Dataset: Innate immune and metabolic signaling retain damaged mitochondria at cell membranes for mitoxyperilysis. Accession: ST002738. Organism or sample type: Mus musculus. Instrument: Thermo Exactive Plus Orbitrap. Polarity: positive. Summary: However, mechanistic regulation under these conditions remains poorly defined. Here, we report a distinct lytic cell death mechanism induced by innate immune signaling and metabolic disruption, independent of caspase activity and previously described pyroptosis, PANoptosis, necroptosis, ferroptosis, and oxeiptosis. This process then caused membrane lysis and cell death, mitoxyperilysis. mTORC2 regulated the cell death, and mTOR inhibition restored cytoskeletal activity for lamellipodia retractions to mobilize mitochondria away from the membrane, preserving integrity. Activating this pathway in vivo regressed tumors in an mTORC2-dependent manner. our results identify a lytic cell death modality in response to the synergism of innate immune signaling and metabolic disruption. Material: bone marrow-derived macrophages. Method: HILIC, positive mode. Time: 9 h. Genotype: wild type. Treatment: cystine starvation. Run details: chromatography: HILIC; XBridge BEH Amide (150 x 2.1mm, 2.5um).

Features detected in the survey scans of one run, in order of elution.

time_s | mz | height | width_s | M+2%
170 | 126.1024 | 6.5e5 | 48 | -
170 | 168.0959 | 5.8e5 | 28 | -
170 | 238.1543 | 5.2e5 | 42 | -
170 | 295.2621 | 5.0e5 | 46 | -
170 | 162.0898 | 4.8e5 | 28 | -
170 | 282.1802 | 3.2e5 | 30 | -
170 | 148.0867 | 2.5e5 | 37 | -
173 | 312.2886 | 8.9e5 | 16 | -
173 | 110.0712 | 8.0e5 | 30 | -
173 | 124.0505 | 7.2e5 | 12 | -
173 | 119.0814 | 4.3e5 | 30 | -
173 | 155.1176 | 3.0e5 | 188 | -
173 | 128.0817 | 2.5e5 | 51 | -
177 | 74.0797 | 4.1e5 | 28 | -
177 | 74.1134 | 3.6e5 | 14 | -
177 | 238.2271 | 2.9e5 | 188 | -
179 | 269.2467 | 1.5e6 | 42 | -
179 | 299.2935 | 4.4e5 | 42 | -
179 | 420.3177 | 2.8e5 | 30 | -
179 | 259.2049 | 2.3e5 | 44 | -
182 | 101.0344 | 3.0e6 | 32 | -
182 | 112.0504 | 2.3e6 | 30 | -
182 | 137.0946 | 2.2e6 | 35 | -
182 | 107.0603 | 1.9e6 | 30 | -
182 | 136.0868 | 1.6e6 | 28 | -
182 | 138.0660 | 1.1e6 | 30 | -
182 | 166.0973 | 9.4e5 | 55 | -
182 | 243.1696 | 8.5e5 | 44 | -
182 | 121.0634 | 6.4e5 | 42 | -
182 | 115.0501 | 6.2e5 | 30 | -
182 | 96.0681 | 5.2e5 | 23 | -
182 | 72.0444 | 4.6e5 | 30 | -
182 | 96.0555 | 4.5e5 | 30 | -
182 | 79.0290 | 4.4e5 | 21 | -
182 | 166.1085 | 4.1e5 | 9 | -
182 | 66.0339 | 3.4e5 | 12 | -
182 | 108.0680 | 3.0e5 | 21 | -
182 | 190.1084 | 3.0e5 | 30 | -
182 | 165.1132 | 3.0e5 | 28 | -
182 | 84.0443 | 2.5e5 | 28 | -
182 | 237.2206 | 2.3e5 | 48 | -
184 | 124.0763 | 1.3e6 | 14 | -
184 | 76.0392 | 9.6e5 | 32 | -
184 | 124.1229 | 2.9e5 | 12 | -
184 | 168.1493 | 2.8e5 | 100 | -
184 | 169.0842 | 2.8e5 | 14 | -
184 | 97.0395 | 2.6e5 | 83 | -
184 | 123.1148 | 2.4e5 | 9 | -
184 | 108.0555 | 2.3e5 | 18 | -
186 | 165.1384 | 7.7e5 | 206 | -
186 | 331.0929 | 4.7e5 | 16 | -
186 | 74.1130 | 4.6e5 | 23 | -
186 | 213.1957 | 2.7e5 | 188 | -
189 | 251.0696 | 3.2e6 | 14 | -
189 | 157.1697 | 2.4e6 | 315 | -
189 | 147.0802 | 1.5e6 | 12 | -
189 | 397.1382 | 1.4e6 | 14 | -
189 | 367.1640 | 1.1e6 | 14 | -
189 | 424.2107 | 6.3e5 | 18 | -
189 | 425.1695 | 5.1e5 | 14 | -
189 | 368.1594 | 3.9e5 | 12 | -
189 | 634.2416 | 3.6e5 | 9 | -
189 | 307.0955 | 3.0e5 | 14 | -
189 | 121.0281 | 2.8e5 | 14 | -
191 | 358.1273 | 3.3e5 | 16 | -
193 | 74.0794 | 4.1e5 | 12 | -
198 | 124.1235 | 3.0e5 | 25 | -
198 | 157.1778 | 2.5e5 | 146 | -
198 | 181.1332 | 2.2e5 | 65 | -
198 | 183.1853 | 2.2e5 | 146 | -
203 | 182.1901 | 2.7e5 | 159 | -
203 | 109.0633 | 2.4e5 | 25 | -
203 | 126.1105 | 2.3e5 | 72 | -
209 | 758.2180 | 5.3e5 | 7 | 46
212 | 564.1952 | 8.2e5 | 9 | -
212 | 712.2315 | 7.3e5 | 9 | 49
212 | 355.0683 | 2.9e5 | 14 | -
214 | 647.4565 | 1.5e6 | 19 | -
214 | 778.5496 | 5.5e5 | 12 | -
214 | 681.4161 | 3.5e5 | 12 | -
216 | 538.1441 | 3.1e6 | 7 | -
216 | 281.0499 | 3.6e5 | 12 | -
216 | 370.4031 | 3.1e5 | 12 | -
219 | 107.0602 | 1.5e6 | 19 | -
219 | 97.0634 | 3.2e5 | 12 | -
221 | 67.0291 | 3.2e6 | 30 | -
221 | 124.0763 | 1.2e6 | 26 | -
221 | 68.0495 | 1.1e6 | 19 | -
221 | 99.0789 | 6.3e5 | 14 | -
221 | 616.0475 | 5.0e5 | 7 | -
221 | 391.7441 | 4.3e5 | 14 | -
221 | 124.1231 | 3.1e5 | 44 | -
223 | 149.0231 | 1.1e6 | 12 | -
223 | 640.3907 | 9.1e5 | 7 | -
223 | 521.6561 | 6.3e5 | 9 | -
223 | 781.9778 | 5.5e5 | 9 | -
223 | 427.2629 | 5.2e5 | 7 | -
223 | 371.0999 | 3.7e5 | 16 | -
226 | 113.0595 | 2.8e6 | 9 | -
226 | 368.3874 | 2.6e6 | 16 | -
226 | 334.1768 | 2.4e6 | 7 | -
226 | 472.2893 | 1.6e6 | 9 | -
226 | 397.1997 | 6.8e5 | 9 | -
226 | 499.3044 | 6.5e5 | 9 | -
226 | 227.2000 | 4.8e5 | 9 | -
226 | 277.1790 | 4.1e5 | 9 | -
226 | 223.0630 | 3.4e5 | 19 | -
228 | 357.2133 | 3.4e6 | 12 | -
228 | 352.2317 | 2.9e6 | 12 | -
228 | 366.2473 | 1.8e6 | 9 | -
228 | 713.4188 | 1.6e6 | 14 | -
228 | 195.1013 | 9.1e5 | 7 | -
228 | 340.3561 | 8.8e5 | 14 | -
228 | 263.1481 | 5.6e5 | 14 | -
228 | 167.0700 | 5.4e5 | 7 | -
228 | 263.1270 | 5.4e5 | 12 | -
228 | 255.1947 | 5.1e5 | 7 | -
228 | 297.0814 | 2.9e5 | 16 | -
228 | 429.2343 | 2.6e5 | 9 | -
228 | 265.2154 | 2.4e5 | 37 | -
230 | 574.2841 | 2.1e6 | 9 | -
230 | 201.1231 | 1.6e6 | 7 | -
230 | 382.4030 | 1.4e6 | 9 | -
230 | 235.1322 | 1.3e6 | 9 | -
230 | 310.1849 | 1.3e6 | 9 | -
230 | 284.2938 | 1.1e6 | 14 | -
230 | 358.2212 | 7.9e5 | 9 | -
230 | 284.1846 | 6.9e5 | 14 | -
230 | 266.1590 | 6.5e5 | 9 | -
230 | 209.1532 | 4.6e5 | 16 | -
230 | 237.1842 | 3.7e5 | 47 | -
230 | 73.0648 | 3.5e5 | 12 | -
230 | 199.1689 | 2.8e5 | 65 | -
233 | 354.3717 | 2.7e6 | 7 | -
233 | 250.1641 | 1.7e6 | 7 | -
233 | 278.1952 | 1.7e6 | 7 | -
233 | 195.1377 | 1.6e6 | 9 | -
233 | 322.1848 | 1.3e6 | 9 | -
233 | 213.1481 | 8.4e5 | 9 | -
233 | 221.1166 | 7.2e5 | 12 | -
233 | 277.1636 | 7.2e5 | 12 | -
233 | 191.1427 | 3.6e5 | 37 | -
233 | 74.1133 | 2.9e5 | 16 | -
235 | 322.2212 | 2.2e6 | 12 | -
235 | 171.1013 | 4.1e5 | 44 | -
235 | 314.2315 | 3.1e5 | 9 | -
235 | 425.7735 | 2.7e5 | 9 | -
237 | 170.1173 | 1.5e6 | 7 | -
237 | 280.1745 | 1.2e6 | 16 | -
237 | 151.0963 | 7.8e5 | 12 | -
237 | 183.1377 | 7.1e5 | 39 | -
237 | 149.1323 | 5.6e5 | 12 | -
237 | 169.1220 | 4.4e5 | 44 | -
237 | 267.2310 | 3.2e5 | 19 | -
237 | 263.1633 | 2.7e5 | 14 | -
237 | 295.2258 | 2.6e5 | 19 | -
237 | 281.2465 | 2.4e5 | 16 | -
237 | 253.2155 | 2.2e5 | 26 | -
240 | 133.0646 | 2.9e6 | 7 | -
240 | 264.1797 | 1.8e6 | 9 | -
240 | 217.1218 | 1.5e6 | 7 | -
240 | 458.2525 | 8.5e5 | 12 | -
240 | 253.1791 | 7.9e5 | 12 | -
240 | 399.2153 | 7.8e5 | 9 | -
240 | 165.0908 | 5.8e5 | 9 | -
240 | 239.1999 | 5.6e5 | 12 | -
240 | 244.1900 | 5.2e5 | 7 | -
240 | 227.1636 | 4.6e5 | 12 | -
240 | 279.1218 | 4.6e5 | 14 | -
240 | 167.1428 | 4.4e5 | 28 | -
240 | 308.2421 | 4.1e5 | 19 | -
240 | 281.2103 | 3.7e5 | 12 | -
240 | 253.1427 | 3.0e5 | 21 | -
240 | 221.1895 | 2.9e5 | 14 | -
240 | 154.1224 | 2.8e5 | 14 | -
240 | 131.0701 | 2.3e5 | 16 | -
242 | 158.1537 | 2.2e6 | 9 | -
242 | 247.1533 | 2.0e6 | 12 | -
242 | 292.2109 | 1.7e6 | 12 | -
242 | 163.1115 | 1.3e6 | 9 | -
242 | 394.3514 | 1.2e6 | 9 | -
242 | 430.2213 | 1.1e6 | 9 | -
242 | 197.1169 | 1.1e6 | 9 | -
242 | 413.1945 | 1.0e6 | 12 | -
242 | 192.1380 | 1.0e6 | 14 | -
242 | 123.1166 | 9.2e5 | 21 | -
242 | 444.2732 | 8.1e5 | 9 | -
242 | 225.1480 | 7.8e5 | 19 | -
242 | 239.1635 | 6.5e5 | 35 | -
242 | 225.1844 | 5.9e5 | 14 | -
242 | 151.0752 | 5.5e5 | 9 | -
242 | 113.0959 | 5.4e5 | 23 | -
242 | 247.1685 | 5.2e5 | 9 | -
242 | 416.2419 | 5.1e5 | 9 | -
242 | 97.0646 | 4.1e5 | 16 | -
242 | 151.1479 | 3.7e5 | 40 | -
242 | 198.1849 | 3.3e5 | 51 | -
242 | 211.1688 | 3.2e5 | 28 | -
242 | 163.1477 | 3.2e5 | 44 | -
242 | 249.1842 | 2.9e5 | 28 | -
242 | 235.1685 | 2.9e5 | 40 | -
242 | 193.1584 | 2.6e5 | 14 | -
242 | 302.2315 | 2.3e5 | 16 | -
244 | 337.2208 | 2.2e6 | 14 | -
244 | 113.0595 | 1.8e6 | 12 | -
244 | 125.0820 | 1.6e6 | 12 | -
244 | 382.2786 | 1.6e6 | 14 | -
244 | 172.1693 | 1.0e6 | 12 | -
244 | 366.2837 | 8.2e5 | 12 | -
244 | 217.1429 | 7.9e5 | 9 | -
244 | 312.2886 | 7.0e5 | 9 | -
244 | 279.2156 | 6.9e5 | 12 | -
244 | 452.3933 | 5.9e5 | 9 | -
244 | 263.1845 | 4.6e5 | 12 | -
244 | 233.1741 | 4.5e5 | 9 | -
244 | 159.1013 | 4.5e5 | 14 | -
244 | 332.2420 | 4.0e5 | 16 | -
244 | 151.1115 | 3.5e5 | 44 | -
244 | 304.2107 | 2.5e5 | 16 | -
247 | 205.1430 | 1.7e6 | 9 | -
247 | 251.1845 | 1.6e6 | 7 | -
247 | 175.1326 | 1.2e6 | 12 | -
247 | 211.1324 | 1.2e6 | 12 | -
247 | 438.3776 | 1.0e6 | 9 | -
247 | 147.1166 | 3.3e5 | 37 | -
247 | 274.2003 | 3.1e5 | 16 | -
249 | 238.1642 | 2.5e6 | 9 | -
249 | 252.1797 | 2.1e6 | 9 | -
249 | 117.0908 | 2.0e6 | 12 | -
249 | 640.3902 | 1.8e6 | 11 | -
249 | 498.8026 | 1.1e6 | 9 | -
249 | 203.1274 | 1.0e6 | 12 | -
249 | 391.4933 | 8.8e5 | 11 | -
249 | 427.2628 | 8.1e5 | 9 | -
249 | 391.7439 | 7.6e5 | 11 | -
249 | 143.1065 | 6.8e5 | 16 | -
249 | 153.1271 | 6.7e5 | 18 | -
249 | 424.3619 | 6.1e5 | 9 | -
249 | 340.2680 | 5.7e5 | 9 | -
249 | 332.8703 | 4.8e5 | 9 | -
249 | 243.1195 | 3.3e5 | 14 | -
249 | 426.8676 | 2.8e5 | 9 | -
251 | 781.9780 | 2.1e6 | 11 | -
251 | 340.2317 | 1.9e6 | 18 | -
251 | 616.0471 | 1.7e6 | 11 | -
251 | 521.6560 | 1.6e6 | 11 | -
251 | 219.1374 | 1.0e6 | 9 | -
251 | 323.2052 | 8.6e5 | 12 | -
251 | 462.2879 | 8.3e5 | 11 | -
251 | 710.4391 | 7.1e5 | 12 | -
251 | 462.5387 | 6.9e5 | 9 | -
251 | 197.1533 | 5.2e5 | 39 | -
251 | 853.9982 | 4.9e5 | 9 | -
251 | 207.1375 | 4.8e5 | 18 | -
251 | 496.4195 | 4.7e5 | 9 | -
251 | 209.1168 | 4.6e5 | 9 | -
251 | 247.1321 | 4.6e5 | 9 | -
251 | 135.1166 | 4.4e5 | 51 | -
251 | 301.1609 | 4.4e5 | 11 | -
251 | 533.3335 | 4.4e5 | 9 | -
251 | 570.0038 | 3.8e5 | 9 | -
251 | 533.0829 | 3.4e5 | 9 | -
251 | 203.1426 | 2.9e5 | 56 | -
251 | 324.2731 | 2.7e5 | 9 | -
251 | 518.4531 | 2.6e5 | 12 | -
254 | 282.1901 | 2.9e6 | 19 | -
254 | 352.2680 | 2.5e6 | 9 | -
254 | 220.1457 | 1.4e6 | 21 | -
254 | 290.1951 | 1.1e6 | 9 | -
254 | 99.0803 | 1.0e6 | 39 | -
254 | 289.1999 | 1.0e6 | 9 | -
254 | 170.1172 | 1.0e6 | 7 | -
254 | 482.4040 | 9.1e5 | 9 | -
254 | 127.0751 | 9.1e5 | 9 | -
254 | 307.2103 | 5.9e5 | 9 | -
254 | 185.1169 | 5.1e5 | 9 | -
254 | 318.2263 | 5.0e5 | 12 | -
254 | 326.2161 | 4.6e5 | 16 | -
254 | 179.1427 | 3.2e5 | 42 | -
254 | 205.1219 | 2.3e5 | 47 | -
254 | 392.2630 | 2.2e5 | 28 | -
256 | 161.1169 | 8.1e5 | 14 | -
256 | 295.1893 | 6.0e5 | 14 | -
256 | 229.1428 | 4.2e5 | 18 | -
256 | 246.1692 | 3.8e5 | 16 | -
256 | 193.1220 | 3.7e5 | 37 | -
256 | 184.1693 | 3.4e5 | 9 | -
256 | 313.1998 | 2.4e5 | 16 | -
256 | 191.1791 | 2.2e5 | 47 | -
258 | 229.1540 | 1.7e6 | 9 | -
258 | 265.2001 | 1.1e6 | 19 | -
258 | 123.1166 | 9.8e5 | 30 | -
258 | 103.0752 | 7.6e5 | 14 | -
258 | 125.0958 | 7.1e5 | 30 | -
258 | 567.3620 | 5.1e5 | 14 | -
258 | 223.1687 | 5.1e5 | 25 | -
258 | 189.1117 | 4.0e5 | 18 | -
258 | 269.1739 | 3.8e5 | 14 | -
258 | 141.1272 | 3.6e5 | 23 | -
258 | 310.2576 | 3.6e5 | 14 | -
258 | 73.0284 | 3.4e5 | 16 | -
261 | 187.0962 | 2.7e6 | 9 | -
261 | 180.1591 | 2.3e6 | 19 | -
261 | 112.1119 | 2.2e6 | 9 | -
261 | 271.1506 | 1.5e6 | 9 | -
261 | 224.1487 | 1.2e6 | 12 | -
261 | 185.1146 | 1.0e6 | 14 | -
261 | 149.0595 | 7.7e5 | 12 | -
261 | 136.1119 | 6.8e5 | 12 | -
261 | 322.2576 | 6.5e5 | 9 | -
261 | 153.0908 | 4.4e5 | 51 | -
261 | 282.2264 | 4.2e5 | 14 | -
261 | 320.2419 | 3.8e5 | 12 | -
261 | 184.1329 | 3.4e5 | 21 | -
263 | 102.0548 | 1.4e6 | 9 | -
263 | 119.0853 | 1.2e6 | 12 | -
263 | 302.1951 | 7.8e5 | 12 | -
263 | 526.4305 | 6.5e5 | 9 | -
263 | 339.1942 | 4.5e5 | 9 | -
263 | 233.1166 | 3.8e5 | 16 | -
263 | 239.1271 | 3.0e5 | 9 | -
263 | 169.0854 | 2.5e5 | 55 | -
265 | 460.2532 | 2.7e6 | 9 | -
265 | 97.0647 | 2.0e6 | 21 | -
265 | 338.2525 | 1.7e6 | 9 | -
265 | 164.1068 | 1.6e6 | 7 | -
265 | 121.1011 | 1.6e6 | 28 | -
265 | 127.1115 | 1.6e6 | 12 | -
265 | 199.1325 | 1.3e6 | 9 | -
265 | 251.1481 | 1.3e6 | 12 | -
265 | 181.1220 | 1.2e6 | 16 | -
265 | 139.1116 | 9.9e5 | 35 | -
265 | 137.0959 | 9.5e5 | 32 | -
265 | 474.2684 | 9.2e5 | 12 | -
265 | 125.0957 | 9.2e5 | 9 | -
265 | 99.0439 | 9.1e5 | 28 | -
265 | 95.0854 | 7.3e5 | 42 | -
265 | 179.1063 | 6.4e5 | 32 | -
265 | 268.1746 | 6.0e5 | 14 | -
265 | 111.1167 | 5.1e5 | 42 | -
265 | 655.3958 | 4.5e5 | 9 | -
265 | 512.4147 | 4.5e5 | 9 | -
265 | 221.1530 | 3.9e5 | 35 | -
265 | 139.0752 | 3.5e5 | 28 | -
265 | 73.0648 | 2.9e5 | 28 | -
265 | 189.1270 | 2.4e5 | 44 | -
265 | 199.0008 | 2.4e5 | 21 | -
265 | 255.1946 | 2.3e5 | 23 | -
265 | 157.9744 | 2.2e5 | 14 | -
265 | 74.1134 | 2.2e5 | 21 | -
267 | 208.1539 | 3.4e6 | 9 | -
267 | 158.0962 | 2.8e6 | 9 | -
267 | 215.1273 | 1.8e6 | 12 | -
267 | 213.1093 | 1.3e6 | 9 | -
267 | 173.1169 | 1.2e6 | 19 | -
267 | 207.1587 | 9.6e5 | 9 | -
267 | 348.2368 | 9.1e5 | 16 | -
267 | 167.1064 | 7.4e5 | 14 | -
267 | 133.0857 | 7.3e5 | 14 | -
267 | 320.2056 | 6.8e5 | 16 | -
267 | 111.0803 | 6.1e5 | 46 | -
267 | 376.2680 | 5.9e5 | 19 | -
267 | 278.1952 | 5.5e5 | 12 | -
267 | 401.1945 | 5.2e5 | 7 | -
267 | 251.1270 | 4.4e5 | 12 | -
267 | 285.1686 | 3.8e5 | 12 | -
267 | 222.1430 | 3.6e5 | 19 | -
267 | 446.2526 | 3.2e5 | 25 | -
267 | 803.9915 | 3.0e5 | 12 | -
267 | 252.2161 | 3.0e5 | 14 | -
267 | 227.1272 | 2.6e5 | 37 | -
270 | 298.2002 | 8.4e5 | 9 | -
270 | 181.1583 | 3.0e5 | 44 | -
270 | 241.1791 | 2.9e5 | 23 | -
270 | 308.2056 | 2.6e5 | 14 | -
272 | 183.1013 | 5.2e5 | 12 | -
274 | 252.1798 | 2.0e6 | 12 | -
274 | 229.1541 | 8.2e5 | 7 | -
274 | 336.2368 | 6.5e5 | 14 | -
274 | 169.1332 | 6.3e5 | 12 | -
274 | 130.1225 | 5.7e5 | 16 | -
274 | 186.1486 | 5.2e5 | 19 | -
274 | 159.1007 | 5.2e5 | 23 | -
274 | 334.2213 | 2.6e5 | 14 | -
277 | 433.7800 | 2.5e6 | 7 | -
277 | 434.0310 | 2.1e6 | 9 | -
277 | 384.2944 | 1.9e6 | 9 | -
277 | 301.2111 | 1.6e6 | 9 | -
277 | 347.4260 | 1.3e6 | 9 | -
277 | 504.8258 | 1.2e6 | 16 | -
277 | 347.2253 | 1.1e6 | 7 | -
277 | 866.5513 | 1.1e6 | 7 | -
277 | 367.2678 | 1.1e6 | 9 | -
277 | 672.4300 | 8.9e5 | 7 | -
277 | 140.1068 | 8.9e5 | 12 | -
277 | 504.5751 | 8.1e5 | 16 | -
277 | 403.8608 | 7.5e5 | 9 | -
277 | 404.0618 | 6.8e5 | 16 | -
277 | 165.1383 | 6.0e5 | 23 | -
277 | 404.2625 | 5.9e5 | 21 | -
